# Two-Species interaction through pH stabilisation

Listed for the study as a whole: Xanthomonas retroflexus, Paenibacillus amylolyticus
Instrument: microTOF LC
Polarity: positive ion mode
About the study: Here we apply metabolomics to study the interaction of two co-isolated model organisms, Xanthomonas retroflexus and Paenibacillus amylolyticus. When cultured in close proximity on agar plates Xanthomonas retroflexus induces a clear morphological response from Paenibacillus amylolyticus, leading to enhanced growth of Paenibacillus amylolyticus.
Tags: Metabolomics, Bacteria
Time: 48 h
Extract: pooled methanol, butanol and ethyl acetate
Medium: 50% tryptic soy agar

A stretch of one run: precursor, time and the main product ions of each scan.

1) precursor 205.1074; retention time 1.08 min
Ion m/z | Height
--- | ---
91.059 | 137
115.060 | 548
116.065 | 122
117.064 | 339
118.071 | 1000
119.073 | 172
130.071 | 300
132.084 | 239
142.071 | 337
143.077 | 590
144.085 | 299
146.065 | 625
159.097 | 151
170.065 | 206

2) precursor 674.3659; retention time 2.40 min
Ion m/z | Height
--- | ---
147.083 | 75
227.106 | 40
233.133 | 129
244.135 | 1000
245.135 | 120
261.129 | 95
268.169 | 55
407.194 | 43
504.246 | 69

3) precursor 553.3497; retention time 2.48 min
Ion m/z | Height
--- | ---
147.082 | 105
183.154 | 71
211.149 | 212
227.108 | 63
244.135 | 1000
245.136 | 113
310.216 | 45

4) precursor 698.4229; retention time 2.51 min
Ion m/z | Height
--- | ---
183.155 | 273
199.111 | 74
211.149 | 414
212.151 | 68
217.123 | 597
268.171 | 177
294.187 | 168
312.196 | 1000
313.197 | 135
318.169 | 378
319.172 | 66
383.232 | 154
510.289 | 78
528.302 | 203

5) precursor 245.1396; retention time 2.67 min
Ion m/z | Height
--- | ---
98.063 | 138
103.058 | 100
120.086 | 736
121.087 | 59
137.075 | 60
153.071 | 339
154.079 | 1000
155.085 | 86
172.118 | 152

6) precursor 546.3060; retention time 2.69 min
Ion m/z | Height
--- | ---
116.076 | 48
127.089 | 34
136.082 | 52
143.119 | 55
201.126 | 65
233.133 | 1000
234.137 | 154
261.129 | 460
262.129 | 73
268.163 | 42
279.139 | 180
280.139 | 45
376.186 | 73
377.190 | 35

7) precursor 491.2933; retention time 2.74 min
Ion m/z | Height
--- | ---
120.086 | 107
136.082 | 256
137.084 | 55
183.153 | 55
217.137 | 106
229.160 | 1000
230.159 | 108
233.135 | 66
235.148 | 140
245.133 | 465
246.143 | 84
263.142 | 202
279.139 | 193
280.148 | 50

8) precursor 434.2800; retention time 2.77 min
Ion m/z | Height
--- | ---
129.108 | 294
130.055 | 140
147.082 | 257
216.138 | 281
217.135 | 133
227.108 | 255
244.134 | 1000
254.156 | 168
256.169 | 142
297.196 | 162
315.203 | 188
353.219 | 150
369.250 | 139
428.286 | 192

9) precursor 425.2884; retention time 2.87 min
Ion m/z | Height
--- | ---
116.077 | 149
120.082 | 86
155.092 | 55
169.139 | 571
170.138 | 87
183.154 | 381
184.156 | 49
197.133 | 487
198.130 | 61
211.148 | 1000
212.153 | 104
215.144 | 93
310.219 | 99
312.196 | 104

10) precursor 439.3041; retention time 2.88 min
Ion m/z | Height
--- | ---
98.064 | 39
183.154 | 111
195.117 | 33
211.149 | 115
229.159 | 1000
230.161 | 130
326.210 | 555
327.214 | 116

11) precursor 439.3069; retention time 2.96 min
Ion m/z | Height
--- | ---
98.065 | 36
126.060 | 41
183.155 | 188
211.149 | 192
229.161 | 1000
230.162 | 122
326.212 | 644
327.215 | 114

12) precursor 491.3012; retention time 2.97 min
Ion m/z | Height
--- | ---
120.085 | 48
136.081 | 180
171.083 | 37
183.153 | 39
229.160 | 1000
230.160 | 88
235.147 | 138
244.132 | 109
245.132 | 79
426.230 | 39

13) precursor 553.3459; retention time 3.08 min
Ion m/z | Height
--- | ---
155.121 | 61
183.121 | 51
195.119 | 43
200.144 | 242
228.138 | 68
229.160 | 1000
230.161 | 119
325.188 | 32
326.210 | 772
327.215 | 157
328.215 | 31

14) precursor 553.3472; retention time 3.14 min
Ion m/z | Height
--- | ---
155.116 | 37
195.115 | 40
200.145 | 182
228.140 | 45
229.160 | 1000
230.162 | 138
263.147 | 61
326.211 | 938
327.215 | 175
360.191 | 61

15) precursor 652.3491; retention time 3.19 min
Ion m/z | Height
--- | ---
136.083 | 41
155.086 | 47
183.153 | 141
211.149 | 245
212.150 | 53
229.154 | 64
233.133 | 94
261.130 | 87
279.137 | 1000
280.142 | 186
374.209 | 94
442.198 | 84

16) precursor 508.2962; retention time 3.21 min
Ion m/z | Height
--- | ---
120.086 | 118
136.080 | 586
155.087 | 251
183.153 | 172
217.137 | 310
229.159 | 1000
230.162 | 184
233.134 | 88
244.170 | 504
245.141 | 102
249.167 | 169
252.142 | 119
337.228 | 418
365.220 | 185

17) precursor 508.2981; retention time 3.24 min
Ion m/z | Height
--- | ---
136.082 | 517
155.088 | 494
183.155 | 361
217.138 | 675
229.159 | 888
230.162 | 216
233.133 | 268
240.176 | 197
244.170 | 1000
245.136 | 236
252.138 | 389
261.128 | 205
337.227 | 793
365.220 | 547

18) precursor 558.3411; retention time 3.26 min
Ion m/z | Height
--- | ---
171.156 | 31
199.152 | 37
263.144 | 1000
264.147 | 144
360.195 | 634
361.198 | 171

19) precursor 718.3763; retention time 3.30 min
Ion m/z | Height
--- | ---
120.088 | 55
147.081 | 74
155.124 | 32
203.127 | 118
217.139 | 40
231.122 | 117
244.135 | 520
245.135 | 91
341.185 | 1000
342.189 | 187
404.166 | 32
488.250 | 37

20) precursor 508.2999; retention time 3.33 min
Ion m/z | Height
--- | ---
120.086 | 249
136.081 | 427
155.087 | 591
183.154 | 357
217.137 | 716
226.160 | 174
233.133 | 253
240.174 | 183
244.170 | 1000
252.140 | 335
261.128 | 159
337.227 | 883
338.228 | 186
365.221 | 385

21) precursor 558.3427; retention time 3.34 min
Ion m/z | Height
--- | ---
171.155 | 34
199.148 | 32
263.143 | 1000
264.146 | 179
360.195 | 659
361.198 | 173

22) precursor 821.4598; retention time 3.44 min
Ion m/z | Height
--- | ---
155.087 | 191
169.139 | 631
215.144 | 1000
216.148 | 122
272.165 | 487
338.140 | 555
367.236 | 140
385.248 | 207
409.210 | 727
410.213 | 124
437.204 | 999
438.204 | 197
550.288 | 223
581.363 | 117

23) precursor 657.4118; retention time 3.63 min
Ion m/z | Height
--- | ---
171.154 | 73
197.134 | 41
199.149 | 129
263.143 | 622
264.147 | 94
360.195 | 1000
361.198 | 233

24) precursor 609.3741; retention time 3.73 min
Ion m/z | Height
--- | ---
183.152 | 158
231.175 | 35
238.121 | 83
263.139 | 35
266.116 | 397
267.116 | 64
351.205 | 1000
352.205 | 198
379.200 | 200
380.200 | 43

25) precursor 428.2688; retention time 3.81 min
Ion m/z | Height
--- | ---
169.138 | 310
171.118 | 255
197.133 | 451
199.112 | 477
263.144 | 564
280.169 | 254
296.200 | 430
298.180 | 1000
299.184 | 146
360.192 | 85
369.251 | 203
395.263 | 125
397.247 | 617
398.249 | 112

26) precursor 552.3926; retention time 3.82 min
Ion m/z | Height
--- | ---
183.154 | 216
211.149 | 432
212.151 | 52
229.159 | 1000
230.161 | 138
306.222 | 39
324.229 | 59
342.241 | 32

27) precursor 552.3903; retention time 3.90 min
Ion m/z | Height
--- | ---
183.154 | 187
211.149 | 479
212.153 | 53
229.160 | 1000
230.162 | 112
306.220 | 43
324.231 | 64
342.243 | 32

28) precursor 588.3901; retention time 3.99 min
Ion m/z | Height
--- | ---
120.086 | 279
183.154 | 405
199.186 | 146
211.148 | 595
217.137 | 732
218.139 | 116
231.175 | 193
245.133 | 1000
246.134 | 170
324.230 | 219
358.216 | 453
359.217 | 121
441.305 | 174
443.304 | 133

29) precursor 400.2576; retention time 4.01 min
Ion m/z | Height
--- | ---
112.092 | 174
142.099 | 222
155.086 | 167
157.115 | 178
169.113 | 502
183.155 | 184
186.140 | 263
197.108 | 431
214.135 | 1000
217.136 | 297
221.109 | 179
274.157 | 177
294.160 | 148
311.190 | 334

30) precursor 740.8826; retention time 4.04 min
Ion m/z | Height
--- | ---
167.088 | 72
185.098 | 108
209.100 | 54
217.138 | 272
226.159 | 290
227.160 | 56
233.101 | 222
245.133 | 145
261.099 | 75
263.142 | 1000
264.147 | 167
326.175 | 90
389.220 | 90
714.383 | 71

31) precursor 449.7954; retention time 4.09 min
Ion m/z | Height
--- | ---
112.092 | 183
155.087 | 140
157.113 | 78
169.113 | 212
183.156 | 107
197.108 | 253
214.135 | 282
217.138 | 93
294.160 | 86
311.187 | 107
413.232 | 310
430.258 | 1000
431.260 | 240
441.224 | 95

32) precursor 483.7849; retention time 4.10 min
Ion m/z | Height
--- | ---
169.138 | 630
197.135 | 562
263.144 | 1000
264.144 | 226
292.132 | 176
296.202 | 661
297.204 | 154
310.144 | 247
360.195 | 404
367.276 | 137
381.217 | 264
393.252 | 215
395.268 | 339
409.211 | 341

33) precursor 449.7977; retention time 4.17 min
Ion m/z | Height
--- | ---
112.093 | 109
142.102 | 100
155.088 | 96
169.113 | 192
183.154 | 111
197.109 | 197
214.135 | 234
217.138 | 98
311.187 | 101
413.230 | 288
414.237 | 85
430.257 | 1000
431.258 | 270
441.225 | 134

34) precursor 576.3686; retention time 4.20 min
Ion m/z | Height
--- | ---
127.091 | 171
183.152 | 199
211.147 | 186
231.176 | 304
313.698 | 213
331.199 | 245
342.206 | 412
356.201 | 219
390.733 | 1000
391.235 | 374
391.738 | 164
404.728 | 725
405.232 | 423
410.251 | 221

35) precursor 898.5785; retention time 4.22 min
Ion m/z | Height
--- | ---
112.092 | 423
157.115 | 449
169.113 | 803
183.155 | 719
197.107 | 789
211.149 | 1000
217.139 | 388
245.131 | 451
324.230 | 405
413.230 | 830
430.258 | 361
441.300 | 497
799.480 | 359
881.521 | 432

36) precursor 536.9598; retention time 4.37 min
Ion m/z | Height
--- | ---
120.086 | 205
129.106 | 355
136.080 | 157
169.136 | 169
197.134 | 130
217.138 | 275
226.159 | 524
240.138 | 133
245.131 | 263
263.141 | 1000
264.147 | 126
355.198 | 125
371.189 | 144
389.195 | 191

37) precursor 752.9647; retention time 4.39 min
Ion m/z | Height
--- | ---
211.148 | 56
263.141 | 587
264.145 | 89
308.199 | 66
360.193 | 1000
361.195 | 312
409.246 | 50

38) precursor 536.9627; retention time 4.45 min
Ion m/z | Height
--- | ---
120.087 | 132
129.108 | 256
136.082 | 126
169.138 | 173
217.140 | 184
226.160 | 463
240.138 | 208
245.132 | 267
263.143 | 1000
264.147 | 177
326.176 | 140
371.196 | 135
376.177 | 125
389.197 | 175

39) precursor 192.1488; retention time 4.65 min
Ion m/z | Height
--- | ---
91.058 | 746
92.063 | 65
109.069 | 120
118.071 | 80
119.055 | 1000
120.058 | 54

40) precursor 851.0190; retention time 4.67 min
Ion m/z | Height
--- | ---
169.138 | 591
183.154 | 205
197.133 | 195
211.148 | 377
231.175 | 565
324.230 | 136
338.138 | 598
367.237 | 116
409.209 | 709
410.214 | 166
437.202 | 1000
438.206 | 324
441.307 | 272
550.287 | 269

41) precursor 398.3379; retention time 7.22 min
Ion m/z | Height
--- | ---
138.133 | 229
166.127 | 56
184.138 | 282
185.140 | 65
230.142 | 47
352.324 | 1000
353.328 | 281

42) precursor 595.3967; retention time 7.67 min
Ion m/z | Height
--- | ---
453.358 | 1000

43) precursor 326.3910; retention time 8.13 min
Ion m/z | Height
--- | ---
186.225 | 1000

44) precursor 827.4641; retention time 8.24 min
Ion m/z | Height
--- | ---
365.197 | 107
425.215 | 1000
426.218 | 210
427.226 | 40

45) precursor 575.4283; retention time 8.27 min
Ion m/z | Height
--- | ---
237.166 | 1000

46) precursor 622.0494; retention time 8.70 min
Ion m/z | Height
--- | ---
269.941 | 105
287.951 | 132
289.950 | 166
331.957 | 275
351.968 | 171
393.973 | 329
413.977 | 154
415.972 | 153
455.987 | 268
475.995 | 249
477.995 | 418
540.006 | 1000
541.007 | 155
558.018 | 258

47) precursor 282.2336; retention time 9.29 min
Ion m/z | Height
--- | ---
106.068 | 42
134.101 | 1000
135.106 | 102
169.091 | 31
210.132 | 173
211.140 | 267
212.145 | 55
224.143 | 39

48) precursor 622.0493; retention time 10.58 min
Ion m/z | Height
--- | ---
287.950 | 102
329.958 | 104
331.956 | 198
351.958 | 121
393.970 | 334
411.973 | 95
413.975 | 216
415.972 | 188
455.989 | 207
475.992 | 188
477.987 | 288
540.001 | 1000
541.008 | 112
558.013 | 294

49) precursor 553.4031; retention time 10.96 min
Ion m/z | Height
--- | ---
551.372 | 1000

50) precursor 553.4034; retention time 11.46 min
Ion m/z | Height
--- | ---
263.200 | 55
312.175 | 42
313.185 | 1000
314.188 | 156
315.184 | 43

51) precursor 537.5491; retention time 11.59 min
Ion m/z | Height
--- | ---
281.297 | 141
282.283 | 1000
283.287 | 211
284.287 | 60
299.306 | 117
300.311 | 36

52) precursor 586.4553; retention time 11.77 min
Ion m/z | Height
--- | ---
306.129 | 66
362.193 | 129
418.250 | 372
419.256 | 91
474.313 | 1000
475.318 | 266
476.320 | 52
530.374 | 277
531.379 | 120

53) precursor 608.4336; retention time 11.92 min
Ion m/z | Height
--- | ---
369.212 | 916
441.233 | 1000

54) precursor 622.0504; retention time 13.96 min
Ion m/z | Height
--- | ---
269.943 | 98
289.949 | 123
290.932 | 112
331.957 | 173
351.963 | 140
393.972 | 253
413.976 | 160
415.976 | 145
455.991 | 213
475.995 | 237
477.990 | 336
540.006 | 1000
541.009 | 103
558.015 | 382
